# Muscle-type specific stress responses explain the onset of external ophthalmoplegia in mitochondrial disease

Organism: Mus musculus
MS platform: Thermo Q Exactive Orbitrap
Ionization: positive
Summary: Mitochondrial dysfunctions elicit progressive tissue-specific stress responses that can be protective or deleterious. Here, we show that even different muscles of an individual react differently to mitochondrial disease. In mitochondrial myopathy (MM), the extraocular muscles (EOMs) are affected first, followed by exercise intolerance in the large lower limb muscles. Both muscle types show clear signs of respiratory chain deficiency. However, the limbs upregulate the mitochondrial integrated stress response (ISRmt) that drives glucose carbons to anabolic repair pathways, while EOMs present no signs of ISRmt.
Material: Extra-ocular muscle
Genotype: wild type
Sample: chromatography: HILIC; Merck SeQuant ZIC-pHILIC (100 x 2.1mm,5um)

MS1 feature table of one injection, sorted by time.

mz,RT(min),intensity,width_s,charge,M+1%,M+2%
229.143,2.52,2.6e6,16,1,12,-
216.159,2.52,2.5e6,31,1,17,-
278.152,2.52,2.4e6,15,-,-,-
246.170,2.52,1.9e6,27,-,-,-
221.138,2.52,1.9e6,17,-,-,-
366.212,2.52,1.7e6,16,-,-,-
249.148,2.52,1.7e6,21,-,-,-
238.165,2.52,1.6e6,17,-,-,-
211.169,2.52,1.6e6,22,-,-,-
227.128,2.52,1.6e6,26,-,-,-
481.312,2.52,1.5e6,20,-,-,-
230.139,2.52,1.3e6,20,-,-,-
248.149,2.52,1.2e6,29,-,-,-
197.154,2.52,1.2e6,22,-,-,-
252.159,2.52,1.1e6,22,-,-,-
564.359,2.52,1.1e6,16,-,-,-
239.128,2.52,9.7e5,27,-,-,-
248.186,2.52,7.8e5,23,-,-,-
245.175,2.52,7.6e5,24,-,-,-
207.159,2.52,7.4e5,14,-,-,-
192.115,2.52,7.2e5,16,-,-,-
203.128,2.52,7.1e5,30,-,-,-
520.275,2.52,6.8e5,15,-,-,-
149.096,2.52,6.7e5,36,-,-,-
217.143,2.52,6.4e5,33,-,-,-
223.133,2.52,6.3e5,19,-,-,-
342.140,2.52,6.2e5,19,-,-,-
279.160,2.52,6.2e5,24,-,-,-
418.280,2.52,6.0e5,21,-,-,-
256.154,2.52,5.9e5,27,-,-,-
282.191,2.52,5.8e5,22,-,-,-
221.154,2.52,5.4e5,23,-,-,-
347.290,2.52,5.2e5,19,-,-,-
161.132,2.52,4.9e5,21,-,-,-
350.217,2.52,4.9e5,16,-,-,-
329.005,2.52,4.8e5,13,-,-,-
306.155,2.52,4.8e5,10,-,-,-
179.143,2.52,4.7e5,27,-,-,-
257.138,2.52,4.6e5,23,-,-,-
163.075,2.52,4.6e5,28,-,-,-
290.233,2.52,4.6e5,17,-,-,-
296.186,2.52,4.1e5,14,-,-,-
376.233,2.52,4.0e5,29,-,-,-
131.086,2.52,3.9e5,15,-,-,-
118.065,2.52,3.8e5,14,-,-,-
183.138,2.54,1.4e6,21,-,-,-
199.169,2.54,7.7e5,33,-,-,-
229.107,2.54,6.7e5,35,-,-,-
209.117,2.54,6.2e5,30,-,-,-
262.201,2.54,6.0e5,30,-,-,-
332.170,2.54,5.8e5,20,-,-,-
218.175,2.54,4.9e5,33,-,-,-
211.133,2.56,2.0e6,20,-,-,-
213.112,2.56,1.6e6,23,-,-,-
234.170,2.56,7.5e5,29,-,-,-
193.122,2.56,6.7e5,27,-,-,-
247.154,2.56,6.4e5,26,-,-,-
235.169,2.56,5.7e5,33,-,-,-
301.216,2.56,5.1e5,22,-,-,-
520.332,2.58,1.6e6,14,1,24,-
198.185,2.58,1.0e6,21,-,-,-
298.186,2.58,5.9e5,27,-,-,-
200.201,2.58,5.1e5,22,-,-,-
311.233,2.58,4.9e5,12,-,-,-
224.186,2.58,4.4e5,8,-,-,-
163.148,2.58,4.0e5,34,-,-,-
300.181,2.58,3.8e5,12,-,-,-
216.123,2.60,2.6e6,21,-,-,-
484.231,2.60,2.1e6,13,1,26,-
267.159,2.60,1.1e6,23,-,-,-
274.165,2.60,9.9e5,23,-,-,-
204.159,2.60,8.9e5,17,-,-,-
325.248,2.60,8.9e5,15,-,-,-
214.180,2.60,7.5e5,22,-,-,-
245.138,2.60,7.3e5,34,-,-,-
290.160,2.60,7.1e5,19,-,-,-
262.074,2.60,6.7e5,12,-,-,-
135.080,2.60,6.6e5,31,-,-,-
222.149,2.60,6.3e5,22,-,-,-
242.175,2.60,6.2e5,29,-,-,-
352.197,2.60,6.0e5,20,-,-,-
304.285,2.60,5.9e5,19,-,-,-
284.170,2.60,5.6e5,23,-,-,-
195.102,2.60,4.8e5,23,-,-,-
460.266,2.60,4.7e5,10,-,-,-
177.149,2.60,4.5e5,16,-,-,-
338.269,2.60,3.9e5,8,-,-,-
250.152,2.60,3.4e5,9,-,-,-
181.159,2.60,3.2e5,13,-,-,-
199.096,2.62,2.0e6,28,-,-,-
268.212,2.62,1.9e6,19,-,-,-
169.122,2.62,1.8e6,24,-,-,-
187.133,2.62,1.7e6,19,-,-,-
153.091,2.62,1.1e6,21,-,-,-
210.126,2.62,8.3e5,16,-,-,-
133.101,2.62,7.6e5,22,-,-,-
231.138,2.62,7.0e5,21,-,-,-
301.164,2.62,6.6e5,30,-,-,-
219.123,2.62,6.5e5,31,-,-,-
151.112,2.62,6.2e5,23,-,-,-
245.186,2.62,5.6e5,10,-,-,-
258.279,2.62,5.3e5,21,-,-,-
276.144,2.62,5.2e5,17,-,-,-
203.147,2.62,5.0e5,20,-,-,-
87.080,2.62,4.6e5,9,-,-,-
392.228,2.62,3.4e5,10,-,-,-
270.218,2.64,2.7e6,15,-,-,-
232.154,2.64,2.3e6,13,-,-,-
197.117,2.64,2.2e6,17,-,-,-
476.307,2.64,2.0e6,14,1,24,-
237.170,2.64,1.5e6,13,-,-,-
270.191,2.64,1.1e6,17,-,-,-
231.123,2.64,1.1e6,28,-,-,-
186.149,2.64,8.6e5,26,-,-,-
185.154,2.64,6.8e5,28,-,-,-
264.180,2.64,6.0e5,28,-,-,-
210.185,2.64,5.6e5,15,-,-,-
217.191,2.64,5.0e5,12,-,-,-
167.143,2.64,4.3e5,10,-,-,-
191.107,2.64,4.2e5,12,-,-,-
526.314,2.64,3.4e5,16,-,-,-
253.190,2.64,3.1e5,9,-,-,-
234.134,2.65,1.9e6,20,-,-,-
191.128,2.65,1.4e6,15,-,-,-
288.290,2.65,1.2e6,29,-,-,-
336.201,2.65,1.1e6,19,-,-,-
165.127,2.65,9.9e5,20,-,-,-
343.186,2.65,9.3e5,13,-,-,-
319.259,2.65,8.5e5,17,-,-,-
208.154,2.65,8.4e5,13,-,-,-
188.164,2.65,7.8e5,22,-,-,-
149.117,2.65,6.8e5,21,-,-,-
172.170,2.65,4.6e5,8,-,-,-
371.327,2.65,4.4e5,10,-,-,-
329.005,2.65,4.1e5,13,-,-,-
257.222,2.65,3.3e5,10,-,-,-
281.196,2.65,3.0e5,6,-,-,-
202.107,2.67,2.0e6,19,-,-,-
227.212,2.67,1.4e6,13,-,-,-
240.144,2.67,1.3e6,16,-,-,-
265.164,2.67,1.0e6,10,-,-,-
200.165,2.67,9.9e5,23,-,-,-
189.112,2.67,6.9e5,22,-,-,-
433.284,2.67,6.5e5,12,-,-,-
167.070,2.67,5.5e5,26,-,-,-
208.133,2.67,4.9e5,29,-,-,-
180.138,2.67,3.9e5,9,-,-,-
123.117,2.67,3.6e5,28,-,-,-
292.175,2.69,2.5e6,14,-,-,-
217.107,2.69,1.9e6,22,-,-,-
226.165,2.69,1.1e6,16,-,-,-
139.112,2.69,6.8e5,29,-,-,-
343.259,2.69,6.3e5,15,-,-,-
314.217,2.69,5.1e5,15,-,-,-
278.185,2.69,4.9e5,20,-,-,-
177.091,2.69,4.3e5,14,-,-,-
121.101,2.69,4.1e5,33,-,-,-
113.096,2.69,4.1e5,19,-,-,-
168.110,2.69,3.7e5,9,-,-,-
186.121,2.69,3.6e5,14,-,-,-
173.117,2.71,2.2e6,12,-,-,-
230.248,2.71,1.8e6,15,-,-,-
82.053,2.71,1.8e6,147,-,-,-
157.086,2.71,1.5e6,27,-,-,-
207.102,2.71,1.4e6,15,-,-,-
254.160,2.71,1.3e6,16,-,-,-
225.112,2.71,1.2e6,16,-,-,-
109.101,2.71,1.0e6,19,-,-,-
252.144,2.71,9.5e5,13,-,-,-
139.075,2.71,9.2e5,30,-,-,-
174.141,2.71,8.7e5,7,-,-,-
231.170,2.71,8.0e5,10,-,-,-
243.123,2.71,7.7e5,31,-,-,-
329.243,2.71,5.9e5,12,-,-,-
127.112,2.71,5.1e5,31,-,-,-
210.112,2.71,5.1e5,24,-,-,-
490.285,2.71,4.3e5,10,-,-,-
262.129,2.71,4.3e5,17,-,-,-
196.118,2.73,1.5e6,12,-,-,-
117.091,2.73,1.3e6,14,-,-,-
59.049,2.73,1.3e6,26,-,-,-
343.295,2.73,1.2e6,13,-,-,-
179.091,2.73,1.0e6,12,-,-,-
171.149,2.73,1.0e6,27,-,-,-
206.175,2.73,8.2e5,19,-,-,-
171.138,2.73,7.4e5,20,-,-,-
322.186,2.73,6.7e5,16,-,-,-
410.238,2.73,6.4e5,10,-,-,-
175.133,2.73,5.6e5,20,-,-,-
368.279,2.73,5.5e5,17,-,-,-
302.305,2.73,4.1e5,13,-,-,-
164.107,2.73,3.7e5,22,-,-,-
87.044,2.73,3.7e5,24,-,-,-
131.070,2.73,3.4e5,6,-,-,-
155.107,2.75,2.3e6,20,-,-,-
238.120,2.75,2.0e6,16,-,-,-
223.154,2.75,1.5e6,13,-,-,-
268.175,2.75,1.2e6,14,-,-,-
327.201,2.75,8.4e5,10,-,-,-
179.107,2.75,8.0e5,21,-,-,-
446.259,2.75,7.4e5,9,-,-,-
260.149,2.75,6.8e5,30,-,-,-
181.086,2.75,5.9e5,26,-,-,-
188.092,2.75,5.7e5,27,-,-,-
222.134,2.75,4.0e5,28,-,-,-
167.118,2.77,1.6e6,12,-,-,-
292.212,2.77,1.3e6,14,-,-,-
228.159,2.77,8.3e5,12,-,-,-
350.181,2.77,7.0e5,12,-,-,-
122.096,2.77,4.2e5,15,-,-,-
261.133,2.77,4.0e5,12,-,-,-
287.149,2.77,3.2e5,6,-,-,-
166.123,2.79,2.7e6,17,-,-,-
135.102,2.79,2.3e6,9,-,-,-
158.118,2.79,2.0e6,19,-,-,-
182.139,2.79,1.3e6,14,-,-,-
137.096,2.79,1.3e6,19,-,-,-
190.144,2.79,1.1e6,14,-,-,-
210.134,2.79,1.1e6,14,-,-,-
146.118,2.79,1.1e6,13,-,-,-
342.264,2.79,8.1e5,13,-,-,-
174.155,2.79,7.6e5,12,-,-,-
253.164,2.79,7.6e5,22,-,-,-
182.154,2.79,7.4e5,15,-,-,-
140.107,2.79,6.7e5,20,-,-,-
238.144,2.79,6.5e5,27,-,-,-
278.160,2.79,5.0e5,30,-,-,-
203.091,2.79,5.0e5,19,-,-,-
214.144,2.79,4.6e5,26,-,-,-
147.080,2.79,3.9e5,16,-,-,-
176.074,2.79,3.7e5,8,-,-,-
103.075,2.79,3.7e5,7,-,-,-
175.096,2.79,2.9e5,10,-,-,-
248.222,2.81,6.9e5,14,-,-,-
157.122,2.81,5.9e5,17,-,-,-
173.137,2.81,5.7e5,19,-,-,-
471.255,2.81,5.1e5,6,-,-,-
453.245,2.81,4.9e5,6,-,-,-
160.097,2.81,4.9e5,24,-,-,-
464.285,2.81,4.6e5,9,-,-,-
164.074,2.81,3.9e5,8,-,-,-
198.025,2.81,3.8e5,7,-,-,-
144.982,2.81,3.7e5,7,-,-,-
111.117,2.83,2.3e6,7,-,-,-
129.127,2.83,8.6e5,10,-,-,-
198.149,2.83,8.4e5,21,-,-,-
130.123,2.83,7.8e5,10,-,-,-
194.118,2.83,6.8e5,22,-,-,-
260.258,2.83,5.4e5,17,-,-,-
199.123,2.83,4.8e5,10,-,-,-
211.144,2.83,4.7e5,31,-,-,-
170.154,2.83,4.3e5,12,-,-,-
196.133,2.83,4.1e5,21,-,-,-
124.087,2.83,4.0e5,24,-,-,-
153.127,2.83,3.7e5,13,-,-,-
152.107,2.85,1.3e6,15,-,-,-
402.233,2.85,9.3e5,8,-,-,-
211.096,2.85,6.9e5,24,-,-,-
308.170,2.85,6.1e5,12,-,-,-
175.146,2.85,4.8e5,8,-,-,-
196.154,2.85,4.3e5,5,-,-,-
97.065,2.85,4.1e5,12,-,-,-
213.123,2.85,3.4e5,16,-,-,-
162.091,2.85,3.3e5,15,-,-,-
163.133,2.87,2.2e6,8,-,-,-
218.157,2.87,1.8e6,14,-,-,-
179.128,2.87,1.7e6,7,-,-,-
316.248,2.87,1.6e6,7,-,-,-
356.183,2.87,1.3e6,9,-,-,-
248.141,2.87,1.2e6,7,-,-,-
439.229,2.87,1.0e6,7,-,-,-
278.232,2.87,7.4e5,10,-,-,-
73.065,2.87,6.7e5,14,-,-,-
361.197,2.87,6.2e5,6,-,-,-
386.290,2.87,5.6e5,8,-,-,-
276.280,2.87,5.4e5,15,-,-,-
235.117,2.87,5.3e5,21,-,-,-
107.070,2.87,4.3e5,22,-,-,-
384.274,2.87,4.2e5,7,-,-,-
520.275,2.87,4.1e5,8,-,-,-
218.102,2.87,3.8e5,17,-,-,-
199.108,2.87,3.3e5,16,-,-,-
139.087,2.89,2.3e6,7,-,-,-
193.157,2.89,1.9e6,6,-,-,-
152.084,2.89,1.7e6,7,-,-,-
358.207,2.89,1.5e6,6,-,-,-
159.102,2.89,1.2e6,12,-,-,-
186.185,2.89,8.9e5,8,-,-,-
180.102,2.89,8.7e5,24,-,-,-
215.092,2.89,8.4e5,7,-,-,-
184.133,2.89,7.7e5,23,-,-,-
217.155,2.89,7.6e5,6,-,-,-
314.232,2.89,7.4e5,7,-,-,-
197.081,2.89,6.4e5,24,-,-,-
143.070,2.89,6.1e5,17,-,-,-
154.081,2.89,5.5e5,9,-,-,-
360.274,2.89,5.4e5,6,-,-,-
254.115,2.89,5.0e5,6,-,-,-
206.139,2.89,4.5e5,9,-,-,-
150.091,2.89,4.4e5,22,-,-,-
118.065,2.89,3.9e5,15,-,-,-
340.260,2.89,3.7e5,5,-,-,-
155.118,2.89,3.7e5,10,-,-,-
227.139,2.89,3.6e5,8,-,-,-
205.143,2.89,2.9e5,23,-,-,-
141.091,2.91,2.7e6,14,-,-,-
270.155,2.91,2.7e6,7,-,-,-
151.075,2.91,2.6e6,6,-,-,-
208.064,2.91,2.6e6,5,-,-,-
133.086,2.91,2.5e6,7,-,-,-
177.112,2.91,2.2e6,6,-,-,-
226.128,2.91,2.2e6,7,-,-,-
314.181,2.91,2.1e6,8,-,-,-
127.075,2.91,2.0e6,7,-,-,-
89.060,2.91,1.9e6,19,-,-,-
138.091,2.91,1.9e6,21,-,-,-
288.217,2.91,1.9e6,7,-,-,-
160.133,2.91,1.6e6,6,-,-,-
239.139,2.91,1.6e6,9,-,-,-
166.086,2.91,1.6e6,7,-,-,-
137.060,2.91,1.5e6,7,-,-,-
215.139,2.91,1.4e6,6,-,-,-
290.232,2.91,1.4e6,8,-,-,-
207.123,2.91,1.3e6,7,-,-,-
200.128,2.91,1.3e6,7,-,-,-
224.149,2.91,1.2e6,7,-,-,-
253.128,2.91,1.2e6,7,-,-,-
220.154,2.91,1.2e6,6,-,-,-
229.155,2.91,1.2e6,8,-,-,-
156.102,2.91,1.1e6,13,-,-,-
185.081,2.91,1.0e6,14,-,-,-
238.157,2.91,9.4e5,15,-,-,-
143.107,2.91,9.3e5,14,-,-,-
123.080,2.91,9.1e5,9,-,-,-
125.096,2.91,9.0e5,6,-,-,-
185.092,2.91,8.8e5,3,-,-,-
95.085,2.91,8.7e5,12,-,-,-
168.102,2.91,8.6e5,17,-,-,-
296.170,2.91,8.2e5,8,-,-,-
196.097,2.91,8.0e5,19,-,-,-
144.102,2.91,7.6e5,21,-,-,-
220.118,2.91,7.6e5,23,-,-,-
162.058,2.91,7.6e5,5,-,-,-
358.259,2.91,7.1e5,5,-,-,-
182.118,2.91,7.1e5,10,-,-,-
185.128,2.91,7.0e5,8,-,-,-
85.065,2.91,7.0e5,26,-,-,-
238.128,2.91,6.8e5,7,-,-,-
203.139,2.91,6.5e5,9,-,-,-
240.180,2.91,6.4e5,6,-,-,-
182.081,2.91,6.0e5,15,-,-,-
201.123,2.91,5.8e5,5,-,-,-
264.144,2.91,5.7e5,9,-,-,-
233.102,2.91,5.5e5,7,-,-,-
310.222,2.91,5.4e5,6,-,-,-
134.118,2.91,5.1e5,5,-,-,-
58.065,2.91,5.0e5,29,-,-,-
247.117,2.91,5.0e5,15,-,-,-
138.128,2.91,4.7e5,12,-,-,-
154.123,2.91,4.6e5,5,-,-,-
208.097,2.91,4.2e5,6,-,-,-
236.149,2.91,4.2e5,17,-,-,-
225.132,2.91,4.1e5,10,-,-,-
226.144,2.91,4.0e5,19,-,-,-
205.107,2.91,3.9e5,19,-,-,-
221.671,2.91,3.8e5,13,-,-,-
280.139,2.91,3.7e5,10,-,-,-
250.129,2.91,3.5e5,8,-,-,-
289.201,2.91,3.4e5,6,-,-,-
109.065,2.91,3.4e5,5,-,-,-
162.112,2.91,3.3e5,14,-,-,-
286.201,2.91,3.1e5,5,-,-,-
221.102,2.91,3.0e5,7,-,-,-
173.081,2.93,2.5e6,7,-,-,-
233.149,2.93,2.2e6,7,-,-,-
174.113,2.93,1.4e6,20,-,-,-
186.112,2.93,1.2e6,22,-,-,-
152.128,2.93,1.2e6,6,-,-,-
304.212,2.93,7.8e5,8,-,-,-
129.055,2.93,7.5e5,8,-,-,-
332.243,2.93,7.3e5,7,-,-,-
145.086,2.93,7.2e5,7,-,-,-
116.107,2.93,6.3e5,31,-,-,-
194.081,2.93,5.1e5,7,-,-,-
251.149,2.93,3.8e5,17,-,-,-
111.080,2.93,3.2e5,27,-,-,-
176.038,2.95,2.6e6,15,1,11,-
81.070,2.95,6.2e5,20,-,-,-
192.069,2.95,5.4e5,6,-,-,-
227.175,2.95,3.5e5,9,-,-,-
198.112,2.95,2.8e5,24,-,-,-
129.091,2.96,1.3e6,15,-,-,-
148.042,2.96,7.4e5,6,-,-,-
248.249,2.96,6.8e5,26,-,-,-
219.174,2.96,2.5e5,12,-,-,-
316.284,2.96,2.0e5,9,-,-,-
124.076,2.98,7.2e5,24,-,-,-
82.065,2.98,3.9e5,20,-,-,-
172.116,2.98,3.8e5,27,-,-,-
154.086,2.98,2.2e5,23,-,-,-
